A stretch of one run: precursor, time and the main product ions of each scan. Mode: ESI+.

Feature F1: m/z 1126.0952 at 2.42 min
205.088 100
188.060 48
922.010 24
189.062 21
206.089 18
227.065 11
118.050 11
54.036 10
159.090 9
355.835 9
507.172 9
580.191 8
583.130 8
648.237 8
144.092 8
86.106 7
370.178 7
379.042 7
482.224 7
923.009 7
578.163 7
427.221 7
359.124 6
988.149 6
271.024 6
718.179 6
189.094 6
454.152 6
533.315 6
575.861 6
354.149 6
799.171 6
534.206 6
667.259 6
999.354 6
455.169 6

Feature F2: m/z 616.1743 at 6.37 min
616.171 100
557.159 57
558.164 52
337.265 51
365.192 29
508.153 26
264.266 26
339.046 26
168.060 25
571.220 24
574.169 24
281.829 23
317.064 23
495.223 23
83.064 23
338.256 23
204.006 22
527.192 22
194.166 22
207.891 22
413.272 22
211.100 21
590.609 21
213.153 20
351.893 20
377.264 20
155.004 20
439.212 20
381.213 19
396.972 19
222.881 19
265.010 19
283.011 19
499.964 19
314.104 18
383.215 18

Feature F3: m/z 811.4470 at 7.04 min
184.062 100
544.336 25
207.990 19
595.290 15
593.791 14
651.333 14
134.991 14
650.319 14
354.273 14
487.291 13
246.129 13
527.724 13
376.269 13
280.165 13
743.913 13
510.306 12
594.379 12
487.697 12
536.224 12
650.820 12
687.362 12
573.821 12
184.090 12
534.982 12
800.453 12
439.145 11
486.297 11
704.291 11
179.026 11
667.351 11
742.043 11
809.641 11
685.264 11
172.062 11
399.248 11
666.858 11

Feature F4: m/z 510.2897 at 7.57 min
449.238 100
510.290 80
167.966 38
124.921 33
104.089 27
508.544 27
451.241 25
508.324 25
450.230 22
184.064 21
336.320 17
444.197 16
467.247 16
215.764 14
311.114 14
468.257 14
365.131 13
119.116 13
176.055 13
231.032 13
120.965 13
226.017 13
446.835 13
477.226 13
338.169 12
409.257 12
105.037 12
469.273 12
123.113 12
427.246 12
441.135 12
508.445 12
154.996 12
450.326 11
242.286 11
190.011 11

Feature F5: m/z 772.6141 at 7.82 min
184.062 100
185.064 23
339.285 14
194.987 13
475.984 8
106.032 8
81.054 8
755.868 7
485.228 7
67.053 6
104.087 6
386.233 6
393.159 6
464.218 6
530.248 6
340.288 6
366.066 6
402.796 6
134.990 6
605.119 6
95.878 6
421.337 6
159.205 6
480.201 6
476.852 6
336.828 5
337.091 5
577.513 5
676.209 5
737.529 5
538.317 5
603.558 5
731.504 5
444.180 5
183.849 5
462.801 5

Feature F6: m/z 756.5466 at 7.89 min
184.061 100
362.275 11
361.270 10
83.994 10
186.064 9
186.096 9
392.291 9
166.050 8
133.091 8
194.987 8
149.123 8
339.273 8
638.451 8
296.287 8
384.095 8
496.343 8
698.492 8
132.024 8
439.150 8
640.719 8
402.262 8
185.094 7
412.198 7
497.340 7
341.294 7
598.973 7
613.551 7
138.038 7
204.074 7
265.165 7
365.302 7
367.300 7
336.023 7
204.174 7
418.189 7
183.066 6

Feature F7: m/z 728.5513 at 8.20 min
184.063 100
146.967 34
337.267 33
339.288 31
589.549 24
667.476 21
154.999 18
93.049 17
185.059 17
125.084 15
400.720 15
186.061 15
208.207 15
312.040 15
545.448 15
97.087 14
163.138 14
307.296 14
397.179 14
453.022 14
669.437 14
123.096 14
134.988 14
265.253 14
338.268 14
337.322 14
340.284 14
302.824 13
590.562 13
352.289 13
666.477 13
204.080 13
440.322 13
644.918 13
390.276 13
109.991 12

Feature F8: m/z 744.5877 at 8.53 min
184.062 100
605.545 17
185.062 14
742.557 10
744.584 7
184.095 7
683.487 6
682.484 6
685.498 5
742.472 5
603.535 5
681.471 4
194.992 4
537.552 4
308.301 4
536.516 4
560.397 4
559.484 4
132.885 4
441.123 4
99.125 4
108.070 4
119.898 4
86.077 4
179.123 4
351.271 4
310.290 4
225.252 3
600.521 3
135.096 3
117.884 3
143.827 3
275.197 3
260.139 3
511.385 3
559.023 3

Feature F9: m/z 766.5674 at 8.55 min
184.062 100
707.498 31
766.575 24
577.514 24
711.528 20
578.514 18
708.498 17
375.222 15
565.519 14
116.058 12
146.971 12
764.540 12
709.510 10
264.253 10
185.065 10
105.890 8
583.625 8
706.500 8
72.928 8
86.077 8
261.330 8
576.496 8
625.727 8
184.870 7
563.497 7
486.244 7
724.533 7
705.430 7
711.581 7
762.600 7
563.540 7
577.599 7
583.495 7
585.470 7
506.353 7
82.930 6

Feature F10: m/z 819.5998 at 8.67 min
184.061 100
185.063 18
760.532 14
186.065 12
146.966 11
197.941 9
117.074 7
628.525 7
162.037 6
133.070 6
264.260 6
618.597 6
99.927 6
124.989 6
276.081 6
756.559 6
334.897 6
229.105 6
355.044 6
819.612 6
314.010 6
389.294 6
697.596 6
90.034 6
177.085 6
299.987 6
546.423 6
627.538 6
189.072 6
757.515 6
82.050 5
147.086 5
587.419 5
408.108 5
176.060 5
227.082 5

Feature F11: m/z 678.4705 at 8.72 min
184.062 100
678.470 22
184.092 20
313.279 20
375.220 18
119.068 13
124.982 12
168.029 12
106.951 11
109.081 10
675.476 10
155.034 10
247.015 10
351.216 9
176.055 9
343.218 9
522.454 9
97.083 9
335.145 9
416.248 9
210.038 8
307.272 8
364.253 8
485.359 8
337.099 8
186.061 8
367.307 8
140.054 7
352.222 7
512.344 7
560.420 7
416.310 7
466.534 7
186.015 6
365.135 6
191.965 6

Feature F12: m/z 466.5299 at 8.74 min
466.532 100
156.993 12
124.986 11
172.104 11
312.328 11
113.119 10
324.098 10
323.282 10
150.996 10
427.197 10
464.377 10
192.100 9
433.287 9
352.259 9
353.252 9
399.197 9
276.286 9
107.072 8
188.052 8
97.048 8
281.118 7
367.212 7
369.349 7
429.369 7
163.077 6
271.254 6
291.148 6
213.034 5
351.223 5
138.892 5
257.820 4

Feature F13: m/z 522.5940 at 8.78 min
522.592 100
191.167 17
221.142 16
213.153 16
134.986 15
164.910 14
151.057 14
348.351 14
149.016 13
353.231 13
435.243 13
184.071 13
312.265 12
166.081 12
467.217 12
382.317 12
104.092 12
338.162 11
264.092 11
361.309 9
393.313 9
520.938 9
110.095 9
366.352 8
441.336 8
381.315 8
520.258 8
254.235 7
520.489 7
519.274 7
68.990 6
504.272 6
270.305 6

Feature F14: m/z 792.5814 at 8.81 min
184.062 100
605.549 41
606.550 16
604.531 9
185.066 9
603.537 8
792.584 8
339.284 7
790.613 7
733.527 6
194.990 6
607.555 6
609.513 5
732.490 5
337.095 5
176.905 5
735.521 5
341.294 4
121.085 4
267.265 4
337.260 4
104.087 4
603.592 4
263.231 4
85.082 4
268.266 4
383.040 4
731.485 4
790.570 4
247.234 4
129.013 4
470.281 4
131.171 4
145.086 4
164.979 4
247.775 4

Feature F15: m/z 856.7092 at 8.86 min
184.061 100
185.063 21
577.514 19
305.998 13
673.523 11
368.978 11
560.919 11
854.719 11
344.228 10
856.713 10
852.679 10
100.068 10
402.034 10
134.981 9
305.969 9
578.531 9
591.349 9
551.500 9
770.492 8
138.040 8
601.540 8
134.003 8
369.257 8
769.443 8
360.874 8
783.531 8
155.051 8
286.033 8
361.346 8
487.846 8
748.486 8
798.530 8
797.594 7
773.519 7
797.644 7
818.700 7

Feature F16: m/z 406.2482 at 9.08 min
406.248 100
196.100 60
119.070 14
264.260 8
197.104 7
118.055 7
298.825 7
148.073 7
170.084 7
211.181 6
362.156 6
86.075 6
367.791 6
124.982 6
208.118 6
184.054 6
211.123 6
76.971 5
229.087 5
392.222 5
104.094 5
210.134 5
140.056 5
152.107 5
185.065 5
281.135 5
357.160 5
193.038 5
193.085 5
272.142 5
331.161 5
391.215 5
91.035 5
188.838 5
202.068 5
373.313 5

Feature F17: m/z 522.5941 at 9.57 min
522.592 100
86.088 11
129.087 6
270.306 6
272.932 6
422.243 6
351.371 6
107.045 6
135.064 6
147.993 6
311.341 6
155.963 5
220.028 5
407.481 5
311.293 5
480.301 5
142.001 5
147.105 5
315.042 5
123.071 5
195.101 5
510.351 5
269.971 5
381.333 5
298.347 4
481.936 4
271.266 4
520.569 4
235.242 4
270.269 4
291.081 4
350.366 4
484.269 4
134.003 4
187.986 4
237.118 4

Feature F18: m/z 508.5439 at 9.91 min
508.542 100
284.288 28
506.555 27
256.256 26
185.882 23
162.043 21
177.101 17
254.984 17
338.962 14
255.241 14
184.875 13
254.270 13
176.060 12
393.187 12
381.318 12
256.293 11
375.209 11
274.261 11
282.302 11
324.814 11
164.053 11
365.123 11
447.332 11
493.562 11
304.973 10
319.213 10
183.085 10
365.850 9
167.023 9
257.325 9
395.275 9
492.542 9
506.502 9
92.129 8
104.089 8
322.935 8

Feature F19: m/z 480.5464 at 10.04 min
480.547 100
184.878 13
338.100 10
450.490 8
368.439 8
356.251 7
163.132 7
254.273 7
289.137 7
355.183 7
366.405 6
242.283 6
270.328 6
278.939 6
419.214 6
171.869 6
195.954 6
346.092 6
237.091 6
406.090 6
270.118 6
158.947 6
85.083 5
453.732 5
224.060 5
243.941 5
298.100 5
304.109 5
237.185 5
240.143 5
256.286 5
345.216 5
361.217 5
442.304 5
437.115 5
257.255 5

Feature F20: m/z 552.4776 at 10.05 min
550.627 100
133.075 29
293.368 20
486.358 15
333.106 15
156.005 14
99.119 14
280.255 13
90.968 13
533.330 13
174.118 13
248.887 13
116.975 12
176.049 12
216.907 12
239.133 12
283.172 12
90.045 12
183.198 12
392.005 12
508.534 12
464.243 11
217.992 11
382.075 11
408.682 11
285.004 11
365.796 11
402.269 11
413.203 10
262.240 10
355.175 10
177.106 10
273.097 10
419.206 10
178.880 9
284.290 9

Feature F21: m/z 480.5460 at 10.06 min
480.549 100
256.290 8
337.096 6
162.987 5
229.105 5
176.899 4
242.858 4
268.288 4
384.788 4
445.353 4
83.038 4
163.071 4
460.426 4
346.421 4
229.261 4
137.081 4
312.152 4
189.064 4
89.044 4
182.885 4
195.090 4
244.833 3
184.916 3
223.052 3
226.947 3
405.777 3
120.967 3
315.166 3
359.112 3
401.074 3
375.436 3
134.987 2
184.875 2
389.290 2
225.046 2
284.253 2

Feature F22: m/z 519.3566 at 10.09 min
453.982 100
338.124 96
151.081 93
200.871 93
220.952 90
251.081 90
101.041 86
158.944 86
182.109 86
90.955 83
409.824 81
120.063 80
270.318 80
147.000 77
177.053 77
188.160 77
314.982 77
363.166 77
255.117 74
329.231 74
268.295 73
295.896 73
499.248 69
516.509 69
519.349 67
323.160 66
322.185 64
327.287 64
517.318 64
372.008 63
383.172 63
410.465 63
326.281 61
175.077 60
231.056 60
381.325 60

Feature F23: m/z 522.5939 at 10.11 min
522.594 100
184.878 8
85.084 8
381.323 8
161.009 6
185.969 5
226.938 5
270.278 5
252.883 5
332.294 5
175.027 5
184.070 5
413.996 5
371.207 4
134.086 4
270.311 4
311.994 4
162.035 4
162.982 4
120.066 4
418.408 4
252.861 4
272.000 4
185.871 4
395.195 4
457.233 4
391.190 4
428.113 4
283.322 3
147.981 3
189.042 3
267.147 3
320.859 3
147.040 3
382.339 3
254.054 3

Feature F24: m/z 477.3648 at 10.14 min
337.093 100
330.184 72
132.979 68
461.211 60
475.451 57
162.980 56
193.079 56
52.083 54
98.967 53
418.368 53
256.292 52
415.307 50
242.266 49
116.037 47
474.324 47
111.096 46
184.970 45
205.907 45
134.003 44
208.939 44
238.221 43
359.655 42
373.202 42
343.118 41
255.921 39
475.507 39
345.202 37
432.344 37
475.178 36
305.209 33
199.996 32
216.919 32
413.203 32
191.076 31
232.063 31
206.886 29

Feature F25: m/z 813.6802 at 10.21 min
184.062 100
207.987 20
121.083 17
756.544 17
146.968 15
757.514 14
630.542 12
627.525 12
605.553 11
628.527 11
587.537 10
809.580 10
284.264 10
412.231 10
190.771 10
133.070 9
150.088 9
186.113 9
86.075 9
237.137 9
137.096 9
327.168 9
605.080 9
697.476 9
747.502 9
387.273 9
164.114 8
603.540 8
311.278 8
627.563 8
726.520 8
750.510 8
185.061 8
592.350 8
619.396 8
629.543 8

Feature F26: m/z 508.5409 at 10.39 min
508.543 100
464.515 19
144.902 17
255.218 16
283.310 16
506.555 15
184.881 15
284.288 13
280.112 13
296.879 13
285.302 12
107.946 12
493.546 12
282.307 11
149.120 11
472.417 10
254.057 10
273.925 10
312.324 10
426.191 10
371.157 10
396.346 10
262.163 10
134.981 9
441.293 9
185.871 9
444.226 9
190.936 9
230.981 9
195.129 9
254.241 9
265.000 9
159.868 9
163.117 8
256.252 8
506.338 8

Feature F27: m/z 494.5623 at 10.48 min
494.563 100
184.875 16
230.075 11
147.030 10
253.034 9
307.105 8
173.118 8
213.981 8
162.037 8
226.938 8
240.954 8
186.900 8
349.233 8
198.207 7
378.204 7
227.244 7
147.069 7
290.126 7
270.322 7
88.055 7
265.010 7
254.286 6
242.271 6
438.471 6
365.166 6
300.111 6
162.982 6
245.842 6
252.871 6
255.282 6
324.355 6
302.956 6
147.001 5
275.049 5
233.016 5
300.315 5

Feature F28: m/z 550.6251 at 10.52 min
550.627 100
497.276 70
363.167 40
441.208 21
307.101 20
364.174 19
475.289 19
419.236 17
251.041 15
363.220 15
498.292 13
253.922 13
270.312 12
90.958 12
250.918 12
310.305 12
437.000 11
442.210 11
176.052 11
337.103 11
149.060 10
181.020 10
282.270 10
331.328 10
245.027 9
271.703 9
497.377 9
236.908 9
282.327 8
530.959 8
265.921 8
296.257 8
307.060 8
365.174 8
189.204 8
135.000 8

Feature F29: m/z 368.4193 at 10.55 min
368.420 100
256.908 13
200.030 11
232.173 11
107.950 11
87.961 11
157.025 11
162.985 10
321.879 9
355.210 9
324.327 9
176.047 8
230.127 8
145.051 8
151.850 8
241.093 8
311.160 8
80.927 8
216.115 7
232.109 7
325.337 7
214.109 7
326.141 7
144.125 7
319.881 7
151.001 6
284.163 6

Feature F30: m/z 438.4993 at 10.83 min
438.499 100
90.957 12
147.004 12
82.926 10
134.066 10
436.273 10
376.193 9
256.950 9
211.048 9
164.910 9
337.161 9
338.846 9
266.310 8
370.351 8
127.056 8
214.246 8
424.310 8
190.012 8
213.142 8
413.051 8
436.397 8
393.160 7
216.908 7
394.399 7
129.974 7
224.138 7
240.261 6
284.144 6
436.223 6
176.055 6
184.976 6
146.065 6
155.049 5
175.096 5
242.274 5
244.927 5

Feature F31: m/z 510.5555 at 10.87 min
508.539 100
510.556 78
283.169 20
169.069 18
464.518 18
213.970 17
236.911 17
107.039 17
433.023 17
134.985 16
138.892 16
492.565 16
493.556 16
132.974 16
404.190 16
140.087 15
226.244 15
285.297 15
112.029 14
240.292 14
400.315 14
257.259 13
190.006 13
255.276 13
286.319 13
508.617 13
135.006 13
315.280 13
239.097 13
250.282 13
177.096 12
242.262 12
422.461 12
260.990 12
456.074 12
254.272 11

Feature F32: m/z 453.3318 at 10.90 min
187.025 100
453.333 17
195.960 16
214.205 13
252.950 13
451.272 13
351.175 13
162.035 12
193.071 12
188.027 12
315.181 11
201.188 11
242.275 11
264.972 11
256.252 10
158.962 10
188.069 10
82.924 10
200.194 10
268.048 9
284.294 9
196.860 9
228.225 9
136.050 8
242.875 8
393.172 8
351.033 8
191.016 8
285.281 8
298.361 8
151.094 7
451.302 7
169.186 7
437.286 7
209.106 7
226.208 7

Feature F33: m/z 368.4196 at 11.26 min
368.421 100
230.135 16
133.870 14
317.199 14
175.888 13
176.025 13
255.126 13
125.069 13
82.928 13
189.102 12
175.019 12
228.098 11
307.258 11
85.080 10
189.040 10
213.109 10
324.321 10
207.943 9
243.153 9
121.087 9
272.145 9
162.052 9
176.047 9
223.144 9
241.071 8
87.954 8
194.008 8
279.155 8
184.224 7
271.155 6

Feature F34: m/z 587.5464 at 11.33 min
587.542 100
233.019 18
80.930 16
549.248 14
146.996 12
200.942 12
120.971 12
132.974 11
322.946 11
332.015 11
296.931 11
473.287 10
205.882 10
282.266 10
524.173 10
226.942 10
270.972 9
189.018 9
274.014 9
301.104 9
307.269 9
315.067 9
517.011 9
209.097 9
216.958 9
233.064 9
424.330 9
428.904 9
134.006 8
148.929 8
177.106 8
184.881 8
337.961 8
234.018 8
216.912 8
271.886 8

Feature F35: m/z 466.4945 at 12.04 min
466.493 100
228.223 34
243.241 33
146.999 22
191.150 19
158.138 14
206.041 14
214.204 14
458.710 14
90.956 14
377.203 14
356.124 13
162.037 13
401.146 12
242.243 12
134.989 12
223.082 11
367.971 11
409.165 11
152.097 11
252.883 11
88.057 11
189.155 11
271.278 11
162.985 10
421.236 10
149.009 10
270.271 10
313.335 10
106.050 9
176.049 9
206.878 9
182.886 9
132.972 9
160.188 9
463.366 9

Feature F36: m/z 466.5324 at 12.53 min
466.530 100
372.005 9
464.482 9
214.243 8
173.105 8
106.032 8
90.962 8
442.193 8
133.071 7
168.029 7
235.960 7
196.108 7
148.030 7
242.275 7
80.939 6
158.952 6
191.120 6
345.879 6
429.267 6
134.986 6
228.264 6
321.733 6
427.235 6
162.983 6
344.166 5
184.878 5
248.029 5
383.764 5
169.973 5
368.303 5
436.472 5
127.024 4
328.076 4
385.090 4
410.264 4
240.224 4

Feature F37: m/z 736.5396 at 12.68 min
184.062 100
607.383 27
216.913 27
278.964 15
272.208 14
288.953 14
285.953 13
226.946 12
342.854 12
480.006 12
146.998 12
215.914 12
185.011 11
394.980 11
733.548 11
162.035 11
231.057 11
348.966 11
703.122 11
125.987 11
252.865 11
578.338 10
164.910 10
175.023 10
210.036 10
98.900 10
229.220 10
185.060 10
208.877 10
496.354 10
311.279 10
734.458 10
305.196 9
390.842 9
573.357 9
462.752 9

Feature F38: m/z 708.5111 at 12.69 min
551.327 100
607.390 92
663.452 69
495.262 52
608.393 46
552.329 35
664.453 29
496.267 20
609.394 13
226.943 10
439.200 9
665.451 7
553.325 7
194.070 6
218.910 6
554.334 6
691.233 6
312.050 6
570.391 5
544.934 5
598.542 5
610.408 5
220.950 5
383.025 5
663.887 5
260.942 5
147.002 5
363.235 5
657.464 5
571.488 5
607.989 5
299.001 5
481.972 5
666.460 5
498.544 5
587.109 5

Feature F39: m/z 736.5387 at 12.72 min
184.062 100
226.941 28
185.063 13
496.350 13
218.933 12
198.042 12
283.839 12
132.972 11
734.580 11
80.939 11
552.338 11
577.339 11
124.985 10
276.188 10
495.273 10
607.372 10
342.869 10
369.250 10
206.942 10
314.007 9
158.947 9
336.822 9
393.267 9
209.101 9
239.984 9
296.889 9
524.858 9
234.025 9
243.961 9
414.503 9
681.479 9
190.017 8
608.426 8
217.072 8
258.923 8
292.294 8

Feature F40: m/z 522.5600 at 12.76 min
522.561 100
270.270 7
216.910 6
506.355 6
176.050 5
311.286 5
326.342 5
133.071 5
385.133 5
264.259 4
271.303 4
520.582 4
271.272 4
190.012 4
230.242 4
315.951 4
80.934 4
284.301 4
469.145 4
520.349 4
126.959 4
312.016 4
396.102 4
456.083 4
125.078 4
298.303 4
229.015 4
237.106 4
252.918 4
508.316 3
87.028 3
119.081 3
331.013 3
102.075 3
183.144 3
202.018 3

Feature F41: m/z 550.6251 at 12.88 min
550.625 100
169.038 15
218.914 11
298.708 11
103.990 11
134.989 11
274.041 10
220.941 10
150.918 10
490.547 9
243.942 9
334.873 9
150.957 9
226.946 9
296.897 9
147.991 9
253.935 8
202.881 8
256.252 8
326.993 8
373.214 8
162.983 8
176.058 8
190.014 8
225.133 8
254.286 8
458.387 8
297.877 8
310.827 8
99.887 7
181.076 7
392.687 7
513.020 7
247.194 7
546.513 7
433.400 7

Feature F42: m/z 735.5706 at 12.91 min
184.061 100
132.974 21
216.915 15
735.575 14
226.942 14
275.039 12
99.062 11
266.985 11
429.934 11
199.202 11
307.178 11
227.948 11
254.045 10
269.985 10
134.995 10
477.235 10
185.065 10
222.103 10
337.157 10
357.190 10
291.981 10
350.929 10
233.013 9
186.056 9
150.993 9
230.993 9
236.097 9
270.959 9
179.104 9
335.254 9
641.786 9
145.012 9
288.189 9
175.119 8
337.099 8
534.878 8

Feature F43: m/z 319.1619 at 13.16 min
319.160 100
261.101 36
237.102 31
213.104 31
278.135 23
212.094 13
268.954 13
202.128 12
197.072 12
222.077 12
280.187 12
125.095 11
236.846 11
107.064 11
277.130 11
306.987 11
198.087 11
303.129 11
176.055 11
205.237 10
217.142 10
263.114 10
164.076 10
300.232 10
108.996 10
191.104 10
214.109 9
184.873 9
215.082 9
253.016 9
175.114 8
185.873 8
306.172 8
238.108 8
173.073 8
302.129 8

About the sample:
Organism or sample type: Homo sapiens
Instrument: maXis
Preparation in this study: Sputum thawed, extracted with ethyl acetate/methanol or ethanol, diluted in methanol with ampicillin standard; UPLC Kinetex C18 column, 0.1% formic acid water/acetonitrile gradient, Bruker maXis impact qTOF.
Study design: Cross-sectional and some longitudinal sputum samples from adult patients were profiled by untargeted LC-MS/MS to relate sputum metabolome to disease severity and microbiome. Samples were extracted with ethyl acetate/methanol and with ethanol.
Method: C18 reversed-phase, positive ESI, maXis qTOF
Material: sputum
Study: Cross Sectional CF Sputum Samples
